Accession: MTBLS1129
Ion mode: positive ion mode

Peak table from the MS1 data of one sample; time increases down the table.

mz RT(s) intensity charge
223.096 265 2.4e3 -
210.186 266 3.8e3 -
330.196 267 2.6e3 -
187.055 268 2.6e3 -
236.999 270 3.3e3 -
192.137 270 3.4e3 -
318.877 271 1.0e4 -
101.951 271 7.7e3 -
280.099 271 7.1e3 -
272.933 271 9.9e3 -
282.903 271 4.0e3 -
247.891 271 2.4e3 -
245.914 272 2.4e3 -
181.122 272 3.7e3 -
353.143 272 3.0e3 -
266.094 272 2.5e3 -
557.220 273 3.4e3 1
73.532 274 3.6e3 -
219.899 274 4.5e3 -
272.936 275 9.1e3 -
245.917 275 2.3e3 -
259.094 276 2.8e3 -
360.275 276 2.8e3 -
287.173 276 1.2e4 -
239.966 276 1.0e4 1
265.193 276 4.0e3 -
249.918 276 2.4e3 -
367.135 277 9.7e3 1
231.907 278 5.9e3 -
90.526 278 4.8e3 -
274.965 278 2.6e3 -
118.065 278 9.0e3 -
282.903 278 4.1e3 -
154.004 278 3.2e3 -
229.139 278 2.4e3 -
250.177 279 1.7e4 1
279.092 280 1.0e4 1
301.075 280 3.5e3 -
362.191 281 5.2e3 -
219.899 281 4.7e3 -
169.045 281 5.6e3 -
118.122 281 9.1e3 -
257.975 281 5.0e3 -
219.896 281 4.5e3 -
260.925 282 3.8e3 -
271.188 282 1.0e4 1
245.914 282 2.4e3 -
112.978 283 1.2e4 -
226.200 283 3.7e3 -
247.176 283 3.0e3 -
344.213 283 5.0e3 1
223.063 283 2.3e3 -
782.565 284 3.4e3 -
128.951 284 1.7e4 -
308.126 284 4.8e3 -
270.168 284 3.0e3 -
282.907 284 4.4e3 -
297.875 284 2.4e3 -
167.548 285 3.1e3 -
156.041 286 5.3e3 -
215.092 286 4.3e3 -
165.044 286 3.4e3 -
359.290 287 7.5e3 1
260.166 287 2.9e3 -
274.965 287 2.3e3 -
272.933 288 9.8e3 -
274.968 289 2.4e3 -
90.526 290 4.9e3 -
353.157 290 3.2e3 -
208.943 291 5.3e3 -
309.132 291 6.6e3 -
475.243 291 4.5e3 -
171.992 292 4.5e3 -
365.277 292 3.9e3 1
255.157 292 4.1e3 -
257.975 292 4.8e3 1
147.035 292 3.0e3 -
169.976 293 3.3e3 -
257.979 293 5.1e3 -
350.141 294 3.0e3 -
245.914 294 2.4e3 -
215.921 294 2.6e3 -
282.903 294 4.4e3 -
171.141 294 3.2e3 -
247.891 294 2.5e3 -
256.266 295 3.4e3 -
342.265 295 4.0e3 -
249.919 296 2.3e3 -
786.592 296 2.7e3 -
90.526 297 4.8e3 -
176.971 297 3.5e3 -
318.298 297 5.0e3 1
126.989 297 4.6e3 -
790.552 297 2.8e3 -
282.907 298 4.2e3 -
344.217 298 2.8e3 -
217.161 298 2.4e3 -
247.894 299 2.5e3 -
149.022 299 2.9e3 -
245.077 299 5.4e3 -
603.537 299 2.4e3 -
385.306 300 8.6e3 -
288.291 300 7.3e3 -
90.507 300 4.9e3 -
358.228 300 3.7e3 -
318.876 301 7.8e3 -
231.910 301 6.7e3 -
280.096 301 4.7e3 -
229.143 301 3.5e3 -
100.112 301 3.1e3 -
77.039 301 2.9e3 -
158.960 301 9.9e3 -
225.911 301 3.2e3 -
168.023 302 3.1e3 -
257.979 303 4.2e3 -
254.249 303 3.7e3 -
272.257 303 6.4e3 -
229.139 303 2.4e3 -
260.238 303 2.9e3 -
274.965 304 2.5e3 -
219.896 305 4.6e3 -
257.975 305 4.4e3 1
341.208 305 2.6e3 -
82.014 306 4.1e3 -
341.212 306 2.8e3 -
236.999 306 2.7e3 -
443.233 306 7.4e3 1
491.228 307 2.0e4 1
239.966 307 1.1e4 -
318.106 307 7.9e3 1
535.205 307 6.7e3 -
537.205 307 6.5e3 1
273.955 307 4.4e3 -
247.894 307 2.6e3 -
272.933 307 9.7e3 -
215.921 309 2.5e3 -
209.115 309 2.5e3 -
327.008 310 3.4e3 -
348.989 310 4.7e3 -
251.000 310 2.6e3 -
254.246 310 7.8e3 1
348.214 310 4.7e3 -
350.988 310 4.2e3 -
214.252 311 1.6e4 1
329.002 311 3.0e3 -
368.280 311 1.2e4 -
261.110 311 3.0e3 -
245.914 311 2.5e3 -
419.239 312 3.7e3 1
388.305 312 7.0e3 1
256.299 313 5.7e3 1
356.279 313 2.4e3 -
288.291 314 3.2e3 -
603.536 314 2.6e3 1
228.267 314 4.3e3 -
229.139 314 2.7e3 -
249.915 314 2.4e3 -
231.907 315 5.3e3 -
147.035 315 2.4e3 -
272.933 316 9.5e3 -
761.592 316 2.5e3 -
257.975 316 4.3e3 1
238.216 317 5.0e3 -
236.999 317 2.9e3 -
239.966 318 1.1e4 -
217.101 318 2.9e3 -
839.663 318 2.6e3 -
839.458 318 2.7e3 -
839.465 318 2.5e3 -
229.139 319 2.5e3 -
603.539 319 2.4e3 1
174.127 320 1.4e4 1
282.903 320 4.7e3 -
167.551 320 3.1e3 -
137.987 320 2.6e3 -
82.016 320 3.4e3 -
280.263 321 2.0e4 1
209.190 321 4.6e3 -
298.272 321 3.8e3 -
118.121 321 1.2e4 -
369.311 321 5.6e3 -
298.277 321 3.2e3 -
213.138 321 2.7e3 2
217.107 321 2.5e3 -
215.092 321 4.7e3 -
229.139 322 2.8e3 -
247.891 322 2.5e3 -
324.236 322 6.0e3 1
217.101 323 2.8e3 -
242.285 323 2.5e3 -
603.539 324 2.4e3 -
229.142 324 2.4e3 -
261.110 325 2.8e3 -
453.170 325 7.2e3 1
514.319 325 5.0e3 1
437.193 325 2.1e4 1
415.211 325 6.3e3 1
242.285 325 2.5e3 -
358.293 326 9.0e3 1
362.174 327 5.5e3 -
